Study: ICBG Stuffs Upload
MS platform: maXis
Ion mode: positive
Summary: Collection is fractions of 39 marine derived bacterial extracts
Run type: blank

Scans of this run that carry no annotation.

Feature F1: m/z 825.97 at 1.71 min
232.92|23,273.63|28,300.91|28,339.90|43,349.35|25,411.05|24,469.91|57,530.83|31,581.94|36,693.93|23,707.19|26,729.00|26,825.95|100,826.04|24

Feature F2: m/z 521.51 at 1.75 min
95.01|100,150.98|81,309.83|72,329.47|67,338.45|59,342.92|61,347.92|63,389.85|72,395.46|73,395.48|65,421.32|80,424.49|59,459.80|60,460.86|60

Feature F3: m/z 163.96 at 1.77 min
88.96|32,97.95|29,107.95|26,115.97|38,116.97|30,124.01|25,124.97|34,133.98|100,134.49|29,134.94|38,134.98|25,142.98|26,154.96|26,164.06|27

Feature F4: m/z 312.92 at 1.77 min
128.90|30,164.51|33,184.91|29,214.91|29,217.89|28,258.91|36,259.96|30,262.38|35,276.91|100,278.41|31,281.41|30,294.92|66,296.91|51,312.95|57

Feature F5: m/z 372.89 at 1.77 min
49.10|41,134.94|64,138.75|45,198.95|44,225.04|52,254.88|50,291.90|47,292.85|45,318.87|42,335.88|43,336.86|53,346.88|66,347.87|52,354.88|100

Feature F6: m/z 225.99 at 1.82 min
76.17|47,102.08|53,116.94|50,120.95|46,122.97|44,142.91|47,156.03|55,156.98|43,169.89|43,174.98|100,176.98|52,184.97|75,191.95|46,201.96|44

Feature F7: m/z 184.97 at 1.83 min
106.97|36,107.47|20,115.97|21,115.98|19,118.94|19,124.97|53,125.98|21,133.98|100,134.94|31,134.98|31,142.99|50,143.98|21,170.96|21,174.97|30

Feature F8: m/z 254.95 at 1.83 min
126.97|18,138.97|19,149.91|21,198.93|57,200.92|26,201.93|29,215.90|18,216.94|76,217.93|19,234.95|100,235.95|25,236.95|43,237.94|18,252.96|21

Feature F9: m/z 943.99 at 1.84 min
247.95|20,386.49|21,404.49|25,411.94|19,480.47|20,483.33|26,508.00|19,719.17|20,758.18|26,789.95|20,828.36|17,902.03|20,943.98|100,944.13|18

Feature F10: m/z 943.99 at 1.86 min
265.46|20,387.18|23,402.68|40,443.41|25,445.35|37,453.47|20,507.52|32,661.66|23,792.19|28,798.59|23,834.14|28,916.64|25,922.00|20,943.98|100

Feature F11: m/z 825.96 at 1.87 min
166.03|33,265.89|35,269.98|43,471.92|31,558.41|39,601.97|28,694.00|31,723.69|35,770.69|29,783.04|31,822.06|30,825.95|100,825.96|60,826.03|43

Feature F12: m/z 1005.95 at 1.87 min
175.01|27,366.51|26,525.93|25,565.95|23,602.07|30,715.61|27,853.30|29,902.02|28,903.02|29,923.03|27,943.98|31,945.00|36,1005.96|100,1006.08|27

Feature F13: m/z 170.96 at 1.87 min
53.30|39,97.95|42,106.96|56,108.95|43,115.06|53,116.93|100,124.99|70,130.01|66,133.98|82,134.94|71,136.94|70,152.90|58,152.95|67,170.96|52

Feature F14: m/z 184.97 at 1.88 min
115.97|36,120.95|38,122.97|38,124.98|58,125.12|44,133.98|100,134.48|36,136.96|36,142.99|71,143.99|41,152.96|36,154.96|39,161.98|40,174.98|37

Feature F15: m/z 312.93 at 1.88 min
97.11|48,189.85|55,196.15|45,211.92|49,214.92|45,240.89|73,258.90|100,263.91|46,276.92|80,277.90|68,291.90|44,294.92|48,299.92|55,312.93|58

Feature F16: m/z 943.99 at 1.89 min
302.96|15,368.46|17,404.47|18,443.00|17,451.97|20,459.22|15,480.50|17,677.98|15,712.91|14,756.18|18,789.86|17,795.15|19,901.97|14,943.99|100

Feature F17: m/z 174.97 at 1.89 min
51.03|23,79.16|22,113.73|25,122.96|27,124.98|22,125.98|25,133.98|23,134.00|23,134.95|26,138.95|76,156.51|24,156.97|42,158.97|34,174.97|100

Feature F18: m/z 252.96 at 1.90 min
47.54|16,122.67|16,146.61|14,152.86|16,180.92|24,186.46|18,198.93|45,199.93|16,216.94|37,217.93|15,231.43|15,234.95|100,235.95|35,252.96|52

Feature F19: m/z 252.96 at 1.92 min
56.12|16,139.86|15,163.31|15,198.93|54,216.94|36,218.93|32,220.90|15,232.86|16,234.95|100,235.94|36,236.95|15,238.95|17,239.94|16,252.95|46

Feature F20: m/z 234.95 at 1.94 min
123.93|26,134.91|26,156.97|68,161.96|29,168.92|48,172.47|25,180.92|41,192.95|27,198.93|100,200.93|33,216.94|38,217.94|24,218.94|28,234.95|81

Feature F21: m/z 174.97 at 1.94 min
48.22|29,49.06|26,60.17|29,97.96|30,111.77|30,120.95|42,127.95|38,130.79|27,138.95|61,142.98|29,156.97|100,170.97|27,173.47|26,174.97|70

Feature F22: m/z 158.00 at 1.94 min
60.52|25,87.63|21,97.95|25,107.00|22,115.97|22,116.93|24,124.94|23,124.97|47,133.71|23,133.98|100,134.48|27,137.51|22,142.99|23,152.95|34

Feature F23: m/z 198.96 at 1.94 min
45.52|24,98.00|24,99.68|26,120.94|27,120.96|28,138.96|93,140.96|35,156.96|85,158.97|67,162.94|27,170.03|32,174.97|100,177.98|25,194.91|25

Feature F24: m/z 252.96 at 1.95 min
74.00|18,91.42|22,93.68|20,122.88|19,156.98|19,168.93|23,185.90|19,198.93|98,209.93|19,212.92|18,216.94|56,234.95|100,236.95|25,252.96|25

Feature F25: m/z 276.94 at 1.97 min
84.97|38,116.93|36,152.95|36,169.95|35,170.96|51,173.90|30,198.90|38,209.92|33,214.93|34,216.94|33,234.96|100,235.94|33,252.97|39,253.42|30

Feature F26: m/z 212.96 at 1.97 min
97.96|31,106.96|65,115.97|37,122.97|40,124.97|37,125.48|29,133.98|33,134.48|66,136.48|28,142.98|100,143.48|40,164.47|28,174.98|40,191.94|29

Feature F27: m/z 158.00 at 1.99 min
65.29|30,97.96|30,98.80|27,106.97|69,113.96|28,115.97|40,116.47|32,116.93|30,124.97|38,125.97|28,133.98|61,134.94|100,139.98|25,152.96|28

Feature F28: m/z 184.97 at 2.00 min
48.33|25,88.95|26,93.56|29,97.96|29,113.97|27,124.97|100,127.94|25,133.98|98,134.94|50,138.97|37,142.98|45,152.00|28,156.95|27,172.97|29

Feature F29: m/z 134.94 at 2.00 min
56.97|64,88.95|93,97.96|100,97.97|87,106.97|90,108.64|8,116.93|80,120.93|57,134.94|70

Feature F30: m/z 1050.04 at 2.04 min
99.68|17,129.05|100,130.16|25,478.31|25,676.71|31,782.15|24,789.98|22,882.00|26,944.02|32,1005.97|20,1007.95|17,1008.00|20,1025.00|20,1048.00|19

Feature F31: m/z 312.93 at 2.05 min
51.16|33,152.96|32,163.93|35,235.61|45,239.44|32,246.90|35,276.90|53,286.89|34,291.90|53,294.91|100,294.92|37,296.91|33,297.93|35,312.93|37

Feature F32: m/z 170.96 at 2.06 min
88.07|42,97.96|44,116.93|100,117.93|49,121.44|36,124.97|36,133.98|48,134.48|40,134.94|42,135.94|32,142.98|48,143.13|37,152.95|61,163.96|46

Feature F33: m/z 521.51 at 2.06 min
95.36|80,153.98|74,233.38|85,247.92|78,311.45|78,312.84|89,312.95|83,319.93|94,320.93|78,329.47|83,339.47|91,339.49|100,348.49|74,387.11|78

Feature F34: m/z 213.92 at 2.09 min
50.43|57,88.97|52,97.10|51,104.04|50,124.97|100,126.97|65,133.98|57,139.92|58,143.49|52,143.99|51,154.95|53,160.91|55,173.97|65,200.96|59

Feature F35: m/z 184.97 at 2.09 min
97.96|28,98.96|64,101.95|36,106.96|57,115.97|65,124.97|48,133.98|100,142.99|79,143.49|35,144.98|32,145.95|29,163.96|29,169.95|29,174.99|60

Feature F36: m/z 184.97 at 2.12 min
88.95|46,106.96|69,116.94|39,116.97|64,120.96|41,133.98|100,134.03|36,138.96|35,140.97|41,142.99|69,143.98|37,144.44|36,164.96|38,184.97|36

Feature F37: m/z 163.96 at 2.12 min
89.45|52,97.96|48,115.97|69,116.96|50,124.97|42,125.48|55,126.19|42,126.95|46,127.95|49,133.98|84,136.95|43,142.99|100,143.50|65,143.99|46

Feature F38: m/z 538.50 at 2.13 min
95.01|32,95.98|29,163.60|29,216.96|33,233.94|32,257.54|31,338.38|31,339.48|49,348.48|33,373.78|40,413.92|32,428.85|100,442.47|46,488.49|30

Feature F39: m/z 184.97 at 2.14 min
97.96|44,104.96|27,106.97|26,115.97|24,116.94|23,124.98|52,133.98|100,142.98|46,144.48|29,144.98|26,152.09|25,152.96|23,156.97|32,170.97|23

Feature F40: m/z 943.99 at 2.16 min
149.66|20,373.83|24,395.47|15,442.48|22,498.50|17,596.86|14,678.00|14,778.64|15,794.76|15,828.61|17,883.60|17,926.73|15,943.83|15,944.00|100

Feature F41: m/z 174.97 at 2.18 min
107.95|32,116.98|29,117.07|30,120.49|31,120.96|32,122.95|28,124.97|34,134.98|31,138.95|91,139.95|28,156.01|34,156.96|100,158.97|33,174.97|92

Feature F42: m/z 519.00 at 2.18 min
167.02|88,227.95|94,229.92|64,232.81|68,247.93|65,252.47|64,264.47|78,321.91|65,348.77|69,368.49|85,395.49|81,439.33|67,451.51|100,456.82|65

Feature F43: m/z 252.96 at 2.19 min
90.38|18,172.42|17,181.44|20,198.92|29,200.93|18,216.94|62,218.94|19,230.40|19,234.95|100,234.99|18,235.05|17,235.95|24,236.95|19,252.95|27

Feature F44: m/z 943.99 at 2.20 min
304.67|18,332.00|22,446.91|17,450.80|21,480.97|16,597.53|15,634.72|29,636.75|19,724.36|14,788.65|29,902.07|19,940.97|19,944.00|100,944.16|18

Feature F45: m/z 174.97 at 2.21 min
88.54|34,90.89|29,102.34|29,104.95|28,109.05|32,115.97|38,122.95|29,133.98|29,134.49|32,138.95|69,146.97|31,152.95|45,156.96|100,174.98|47

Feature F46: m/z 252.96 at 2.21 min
133.20|12,142.61|10,156.98|12,160.08|13,163.97|12,198.93|48,198.97|11,201.92|18,208.92|16,216.94|29,234.95|100,235.95|12,239.93|20,252.95|33

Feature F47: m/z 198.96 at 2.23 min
49.95|35,87.87|28,134.94|40,136.94|26,138.95|46,148.87|28,156.96|49,157.98|29,158.63|29,158.98|38,159.02|28,173.93|32,174.97|100,176.98|36

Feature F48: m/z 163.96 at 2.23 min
61.84|5,71.05|20,80.25|39,88.95|47,97.96|62,106.96|50,112.46|34,116.93|44,118.93|43,120.94|38,133.98|100,136.66|9,154.95|10,156.96|39

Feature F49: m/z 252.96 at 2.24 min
54.04|14,55.79|13,76.81|13,137.44|13,138.96|12,180.92|15,194.63|12,198.93|27,216.94|29,218.94|20,234.89|13,234.95|100,235.95|19,252.95|32

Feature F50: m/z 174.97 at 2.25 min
55.01|20,77.95|20,95.55|20,98.97|24,109.26|23,119.13|23,122.95|20,134.94|20,138.95|99,140.96|27,144.97|21,156.96|100,174.97|59,175.01|21

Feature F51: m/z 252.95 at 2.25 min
155.99|13,164.93|13,180.92|28,196.91|16,198.93|73,199.92|19,216.94|29,217.96|13,221.92|13,231.43|14,234.95|100,235.95|25,236.95|29,252.95|23

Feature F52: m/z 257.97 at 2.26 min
112.56|40,136.98|36,142.01|41,167.91|40,196.48|42,198.92|100,201.91|46,213.14|39,220.93|39,224.93|38,230.93|43,234.94|61,235.95|36,252.95|67

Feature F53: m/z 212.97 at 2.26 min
97.83|33,97.96|28,106.96|47,118.52|31,118.93|31,124.98|66,125.47|29,125.97|28,133.98|100,134.98|28,142.99|60,163.96|34,170.97|35,178.96|30

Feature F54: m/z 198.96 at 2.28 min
116.93|34,119.59|23,122.95|55,126.25|23,138.95|40,140.96|50,149.98|23,152.95|23,156.96|76,158.97|45,164.08|25,174.97|100,194.99|22,198.93|24

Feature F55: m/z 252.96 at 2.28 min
164.43|15,164.94|14,174.24|15,180.92|23,198.93|43,200.93|14,202.93|16,208.93|17,216.94|54,218.93|20,234.95|100,235.95|18,236.95|20,252.95|23

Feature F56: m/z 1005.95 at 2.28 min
145.41|38,259.93|32,397.85|35,657.94|37,677.98|38,779.65|39,845.72|45,893.98|32,904.91|32,943.98|32,944.03|38,945.00|49,945.39|44,1005.95|100

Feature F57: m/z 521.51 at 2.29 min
93.56|79,167.94|85,186.99|70,206.90|85,223.90|100,245.97|92,246.91|92,280.84|100,312.47|75,351.95|96,372.81|79,412.06|92,428.84|98,465.85|85

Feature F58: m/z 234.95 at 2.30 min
95.10|45,120.97|45,162.02|50,164.17|42,164.93|51,173.93|42,177.00|51,178.92|42,180.92|45,186.93|45,198.93|80,216.92|45,217.94|44,234.95|100

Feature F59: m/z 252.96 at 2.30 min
60.27|22,95.08|26,137.14|25,154.92|22,180.92|39,184.20|24,198.93|63,208.93|37,216.94|75,218.94|30,234.95|100,235.94|34,236.95|22,252.96|67

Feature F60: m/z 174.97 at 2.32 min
58.94|31,81.14|30,92.57|31,94.04|33,97.96|30,116.93|42,120.96|29,124.97|30,129.51|32,133.98|32,138.95|71,142.99|33,147.66|30,174.97|100
